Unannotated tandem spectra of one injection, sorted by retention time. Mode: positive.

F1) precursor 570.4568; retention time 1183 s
[70.9843, 12.3] [70.9886, 24.6] [74.0737, 2.0] [371.2281, 12.3] [553.4255, 4.9] [570.4558, 100.0]

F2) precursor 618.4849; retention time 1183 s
[88.0765, 58.0] [172.0684, 4.6] [520.5093, 40.9] [572.3068, 6.1] [600.4744, 100.0]

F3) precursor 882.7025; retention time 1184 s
[71.0645, 16.2] [325.0922, 22.8] [381.1538, 13.8] [437.2157, 16.4] [455.2275, 7.6] [511.2897, 21.6] [549.3380, 6.1] [567.3524, 28.6] [623.4163, 91.0] [679.4788, 69.6] [735.5413, 100.0] [791.6028, 64.4] [865.6777, 28.5]

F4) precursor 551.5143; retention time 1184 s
[72.9896, 8.1] [169.8886, 4.0] [363.3289, 4.2] [370.1235, 4.7] [405.8987, 4.0] [408.3843, 5.4] [421.3593, 17.1] [422.3634, 14.2] [430.5046, 4.1] [473.4794, 4.0] [477.4233, 26.9] [478.4245, 100.0] [488.3508, 27.8] [495.2698, 15.2] [506.3618, 37.1] [511.3889, 4.0]

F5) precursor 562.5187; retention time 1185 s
[55.0235, 3.4] [163.8932, 3.9] [464.4467, 14.6] [489.4313, 5.0] [527.2254, 4.6] [544.4147, 54.0] [550.7629, 4.9] [562.5213, 100.0]

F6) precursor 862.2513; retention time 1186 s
[71.0115, 5.0] [505.1069, 4.2] [755.1755, 100.0] [799.1833, 5.3] [829.1937, 8.4] [845.2244, 20.0]

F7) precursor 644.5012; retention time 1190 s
[546.5247, 31.3] [626.4911, 100.0] [644.4979, 36.0]

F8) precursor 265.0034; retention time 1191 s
[67.0910, 2.9] [119.1378, 3.3] [126.9840, 3.1] [241.9874, 5.4] [256.0036, 54.5] [265.0036, 100.0]

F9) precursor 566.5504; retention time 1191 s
[103.8669, 3.7] [109.8413, 2.9] [224.0159, 3.5] [282.2794, 32.9] [300.2918, 16.7] [301.9766, 3.3] [310.3107, 33.9] [328.3212, 19.4] [370.8831, 3.4] [440.6669, 3.5] [471.4166, 3.5] [550.5975, 3.6] [566.5574, 100.0]

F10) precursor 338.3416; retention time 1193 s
[77.9767, 4.3] [127.8345, 4.9] [131.8801, 4.8] [241.8142, 5.0] [242.1459, 5.7] [321.3161, 10.1] [338.3419, 100.0]

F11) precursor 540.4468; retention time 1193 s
[72.9213, 9.4] [72.9250, 5.4] [103.0868, 4.7] [119.1022, 4.7] [124.1417, 4.8] [141.9907, 4.8] [288.7714, 6.6] [307.8229, 6.1] [327.2023, 28.3] [358.7249, 6.5] [417.2262, 5.8] [475.5419, 5.6] [523.1316, 5.0] [523.4232, 19.9] [532.3524, 5.5] [540.4495, 100.0]

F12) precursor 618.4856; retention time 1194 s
[70.9873, 66.6] [88.0763, 42.0] [140.9716, 4.1] [250.8296, 4.3] [361.0393, 4.7] [520.5086, 37.1] [600.4766, 100.0]

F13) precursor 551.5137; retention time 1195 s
[71.0407, 85.2] [93.1035, 5.7] [133.8994, 5.2] [240.2807, 6.8] [408.3850, 22.9] [422.3576, 11.8] [477.4221, 32.9] [478.4250, 100.0] [488.3510, 62.2] [494.1683, 7.7] [495.2664, 32.0] [506.3586, 59.0] [541.7799, 7.2]

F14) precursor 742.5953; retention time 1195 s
[61.8926, 2.3] [86.8894, 2.1] [133.8962, 2.4] [185.0824, 3.0] [259.2424, 26.0] [271.2991, 2.2] [331.2630, 25.7] [333.2783, 36.2] [441.3193, 9.1] [469.3523, 4.6] [496.4594, 2.7] [579.5354, 16.6] [725.5720, 15.8] [742.6013, 100.0]

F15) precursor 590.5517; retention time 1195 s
[55.9805, 5.3] [60.0817, 100.0] [76.0199, 6.0] [156.8253, 6.3] [184.0115, 5.5] [221.0578, 5.9] [400.0257, 6.4] [534.4250, 7.5] [590.5507, 48.6]

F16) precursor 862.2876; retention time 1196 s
[237.0795, 100.0] [311.0990, 7.0] [371.1011, 5.9] [826.4146, 6.2] [862.2808, 52.3]

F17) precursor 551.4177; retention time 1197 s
[66.9412, 4.8] [78.0291, 5.2] [113.9937, 5.4] [128.8371, 5.6] [408.3848, 30.2] [421.3621, 11.4] [422.3640, 23.3] [464.0138, 7.2] [477.4204, 27.3] [478.4247, 100.0] [488.3493, 80.7] [495.2646, 21.0] [499.3593, 6.9] [506.3601, 60.0] [508.2115, 8.3] [534.1909, 11.8]

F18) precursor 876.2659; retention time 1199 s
[158.9810, 4.1] [250.2445, 4.9] [371.0984, 6.8] [628.3518, 4.9] [723.8591, 5.7] [727.1472, 5.6] [755.1690, 18.7] [769.1902, 100.0] [817.1857, 23.8] [843.2076, 6.3] [859.2318, 24.1] [876.2557, 22.9]

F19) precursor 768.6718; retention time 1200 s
[156.8218, 4.4] [279.8631, 5.7] [297.2340, 5.8] [329.4036, 6.0] [568.6306, 5.3] [640.7707, 5.4] [723.5013, 7.7] [768.6707, 100.0]

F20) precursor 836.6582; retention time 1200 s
[102.1393, 4.8] [184.0754, 8.2] [351.1082, 8.3] [356.0681, 5.6] [357.0685, 9.9] [482.2456, 6.8] [593.3666, 7.7] [594.3723, 22.8] [651.5352, 9.7] [806.4537, 6.3] [836.6624, 100.0]

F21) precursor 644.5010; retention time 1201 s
[546.5223, 28.3] [626.4917, 100.0] [644.5012, 27.8]

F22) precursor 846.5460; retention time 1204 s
[71.0865, 19.5] [98.1028, 8.9] [184.0737, 100.0] [316.7537, 14.1] [350.6508, 11.7] [473.6784, 11.8] [527.8043, 11.2] [652.7112, 13.3] [828.5247, 39.1] [846.5453, 63.0]

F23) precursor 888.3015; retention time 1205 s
[69.0456, 13.0] [71.0167, 14.1] [74.0972, 100.0]

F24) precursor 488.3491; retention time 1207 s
[71.0540, 30.1] [71.0583, 11.7] [184.1077, 4.1] [251.9074, 3.6] [280.1162, 3.2] [381.3370, 4.4] [488.3505, 100.0]

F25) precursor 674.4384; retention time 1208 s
[97.0319, 2.0] [102.0685, 1.7] [104.9828, 1.8] [184.0740, 14.8] [214.9997, 2.3] [244.2556, 2.3] [471.9303, 2.8] [535.3047, 2.1] [674.4386, 100.0]

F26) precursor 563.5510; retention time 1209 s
[280.2625, 11.9] [518.4935, 100.0] [545.4156, 4.4]

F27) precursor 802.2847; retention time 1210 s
[184.0735, 21.9] [695.2085, 100.0] [739.2159, 4.7] [769.2254, 5.8] [785.2593, 15.5]

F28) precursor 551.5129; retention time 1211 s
[68.0879, 6.1] [98.9503, 6.0] [125.0141, 6.4] [408.3842, 15.9] [421.3584, 14.2] [422.3626, 10.9] [439.6514, 8.7] [477.4218, 36.5] [478.4255, 100.0] [488.3498, 63.6] [495.2701, 30.9] [506.3602, 71.7] [534.1971, 13.0]

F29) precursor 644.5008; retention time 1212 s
[546.5239, 33.5] [626.4920, 100.0] [644.4987, 28.2]

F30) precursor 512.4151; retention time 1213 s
[124.8588, 2.2] [125.1135, 2.3] [215.8932, 3.2] [291.1514, 2.9] [327.2018, 19.9] [495.3888, 11.5] [512.4156, 100.0]

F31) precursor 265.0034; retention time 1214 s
[56.9884, 3.1] [69.9085, 2.7] [231.2127, 3.4] [241.9883, 4.6] [256.0030, 58.5] [265.0037, 100.0]

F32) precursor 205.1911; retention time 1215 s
[87.0447, 100.0] [113.0356, 4.7] [149.0238, 45.1] [188.1650, 5.5] [205.1915, 22.8]

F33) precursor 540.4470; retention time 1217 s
[50.9821, 4.0] [59.0752, 3.5] [70.9877, 58.4] [102.8686, 4.0] [184.0737, 4.3] [275.8859, 5.1] [327.2019, 18.7] [540.4496, 100.0]

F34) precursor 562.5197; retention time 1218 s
[72.8868, 16.8] [106.8515, 7.1] [156.1233, 6.9] [167.0706, 9.5] [455.2640, 8.4] [464.4475, 39.9] [489.4301, 9.4] [535.7385, 8.4] [544.4151, 97.6] [562.5181, 100.0]

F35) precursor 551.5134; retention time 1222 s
[62.9760, 8.5] [164.8758, 10.4] [225.9848, 11.9] [391.8717, 11.5] [408.3860, 20.1] [421.3674, 16.7] [422.3610, 44.3] [477.4200, 16.9] [478.4250, 100.0] [488.3517, 58.8] [495.2644, 23.1] [506.3638, 88.1]

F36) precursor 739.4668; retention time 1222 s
[91.9572, 4.1] [92.9064, 4.5] [180.8810, 4.9] [382.0894, 5.6] [384.2343, 5.2] [397.3851, 5.8] [450.9153, 6.0] [530.0418, 6.6] [619.5173, 6.0] [723.5936, 11.0] [739.4670, 100.0]

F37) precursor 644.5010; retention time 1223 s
[546.5247, 34.0] [626.4911, 100.0] [644.4952, 20.4]

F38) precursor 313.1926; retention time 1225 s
[72.0851, 6.0] [72.0885, 30.4] [93.0343, 5.8] [156.8964, 6.4] [159.0218, 5.3] [215.0834, 100.0] [248.9162, 8.1] [271.1479, 27.0]

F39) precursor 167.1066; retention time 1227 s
[71.0144, 65.4] [82.9900, 100.0] [84.9601, 4.5] [112.8544, 4.3] [149.0237, 10.8]

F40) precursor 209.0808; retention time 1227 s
[60.9719, 6.2] [71.0020, 100.0] [83.9497, 6.3] [191.1041, 6.7]

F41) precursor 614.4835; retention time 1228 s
[70.9852, 53.2] [92.0760, 4.1] [163.0546, 3.8] [175.9436, 3.8] [187.1195, 4.1] [231.7430, 4.3] [350.9971, 5.0] [361.1198, 4.7] [415.2573, 7.2] [460.8006, 4.6] [467.4502, 4.7] [579.5336, 8.3] [614.4845, 100.0]

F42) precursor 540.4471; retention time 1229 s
[59.0176, 3.5] [67.9963, 3.6] [140.1210, 3.8] [149.8340, 4.1] [176.8596, 3.6] [184.0736, 7.5] [213.2026, 3.7] [218.1946, 4.4] [222.1382, 3.8] [238.7875, 4.0] [327.2023, 18.3] [497.1424, 3.9] [523.1278, 7.0] [523.4169, 7.3] [540.4473, 100.0]

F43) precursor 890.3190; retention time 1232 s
[223.0647, 4.2] [239.0949, 19.1] [265.1101, 5.1] [295.1036, 15.1] [299.0618, 14.4] [300.0624, 4.9] [355.0699, 67.7] [356.0710, 37.0] [369.1223, 16.6] [371.1006, 49.0] [374.0820, 4.3] [429.0898, 100.0] [430.0901, 88.3] [445.1172, 26.8] [503.1078, 4.3] [504.1086, 4.5] [519.1372, 5.2] [723.6602, 5.5] [890.3206, 55.5]

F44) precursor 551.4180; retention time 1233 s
[81.9626, 18.5] [211.9416, 22.8] [220.8808, 20.9] [309.7953, 23.7] [334.9297, 22.1] [408.3861, 38.8] [477.4229, 35.1] [478.4264, 90.1] [488.3538, 91.3] [495.2690, 34.3] [506.3624, 100.0] [541.6938, 22.9]

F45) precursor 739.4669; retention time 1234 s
[71.0758, 28.2] [71.0803, 21.1] [137.0089, 3.9] [220.9363, 4.2] [304.7530, 5.3] [718.2596, 5.2] [739.4666, 100.0]

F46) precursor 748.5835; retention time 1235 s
[71.0720, 9.9] [71.0761, 42.8] [605.5434, 5.6] [607.5670, 100.0] [633.5817, 4.4] [748.5873, 97.3]

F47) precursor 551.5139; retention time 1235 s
[129.8705, 12.2] [253.2746, 16.0] [408.3833, 23.5] [422.3611, 16.5] [477.4235, 19.7] [478.4250, 100.0] [488.3489, 85.0] [495.2626, 17.9] [506.3622, 85.3]

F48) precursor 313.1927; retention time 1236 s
[50.9869, 5.2] [72.0888, 12.5] [72.0929, 12.7] [138.1005, 5.2] [215.0833, 100.0] [271.1459, 27.3]

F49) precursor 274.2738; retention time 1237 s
[52.3215, 6.1] [70.9996, 100.0] [85.2335, 5.7] [85.9390, 5.4] [96.7118, 13.8] [102.3766, 5.6] [115.5132, 6.8] [121.5836, 5.7] [121.7300, 6.9] [135.7262, 6.0] [196.4292, 6.3] [274.2743, 53.6]

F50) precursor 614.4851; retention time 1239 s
[54.0788, 3.3] [107.0887, 3.6] [113.1349, 3.8] [138.8862, 3.5] [195.1854, 4.1] [230.1611, 3.9] [283.2375, 4.0] [342.7165, 4.5] [347.0976, 4.1] [380.2237, 4.5] [392.2740, 4.2] [415.2511, 15.8] [543.8305, 5.5] [614.4843, 100.0]

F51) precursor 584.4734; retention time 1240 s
[70.9893, 39.9] [70.9938, 40.7] [71.9037, 5.1] [174.8000, 6.0] [212.8447, 7.1] [226.0505, 6.4] [242.8354, 6.4] [472.6727, 6.8] [584.4796, 100.0]

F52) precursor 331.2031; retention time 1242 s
[70.9897, 100.0] [203.0004, 6.3] [243.2842, 6.8] [272.1499, 12.5] [327.2121, 6.7]

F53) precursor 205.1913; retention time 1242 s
[57.0706, 6.0] [87.0447, 100.0] [149.0233, 52.9] [205.1925, 7.6]

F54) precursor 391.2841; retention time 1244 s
[68.9199, 6.8] [70.9983, 13.3] [71.0023, 100.0] [71.0864, 7.7] [124.0133, 6.2] [126.8705, 7.5] [132.1246, 6.8] [135.0801, 6.8] [149.0237, 36.5] [167.0343, 15.5] [369.4532, 7.5]

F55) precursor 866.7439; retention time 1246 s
[131.0515, 4.6] [270.2275, 6.0] [365.1977, 42.4] [495.3297, 25.4] [607.4566, 100.0] [663.2602, 5.3] [719.5825, 72.1] [723.7825, 7.8] [762.6270, 5.5] [849.7170, 35.6] [866.7341, 7.1]

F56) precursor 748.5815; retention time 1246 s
[71.0763, 30.1] [71.0806, 13.7] [85.0767, 7.0] [94.0811, 3.6] [446.1618, 4.4] [538.7281, 5.2] [607.5650, 80.6] [633.5798, 6.3] [688.8964, 4.7] [723.5703, 6.5] [748.5891, 100.0]

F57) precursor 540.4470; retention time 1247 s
[71.0640, 44.6] [184.0749, 4.2] [232.0833, 4.3] [327.2022, 21.2] [366.9185, 4.4] [464.3862, 3.7] [523.4152, 12.4] [526.8755, 4.3] [540.4470, 100.0]

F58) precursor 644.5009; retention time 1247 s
[546.5273, 35.3] [626.4908, 100.0]

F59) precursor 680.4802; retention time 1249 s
[663.4548, 100.0]

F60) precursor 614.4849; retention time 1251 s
[71.0714, 63.7] [357.7690, 5.0] [415.2538, 9.3] [614.4832, 100.0]

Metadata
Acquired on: Q Exactive
Study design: LC-MS/MS data from mouse whole brain lipid extracts and lipid standard mixes were acquired to support FDR-controlled metabolite annotation for imaging mass spectrometry. The runs differ mainly in collision energy and sample type (brain extract vs standard mix).
Sample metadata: run type: standard; material: lipid standard mix
Data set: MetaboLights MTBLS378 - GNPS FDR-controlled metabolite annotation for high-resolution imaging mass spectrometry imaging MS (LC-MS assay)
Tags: GNPS Metabolomics MetaboLights
Repository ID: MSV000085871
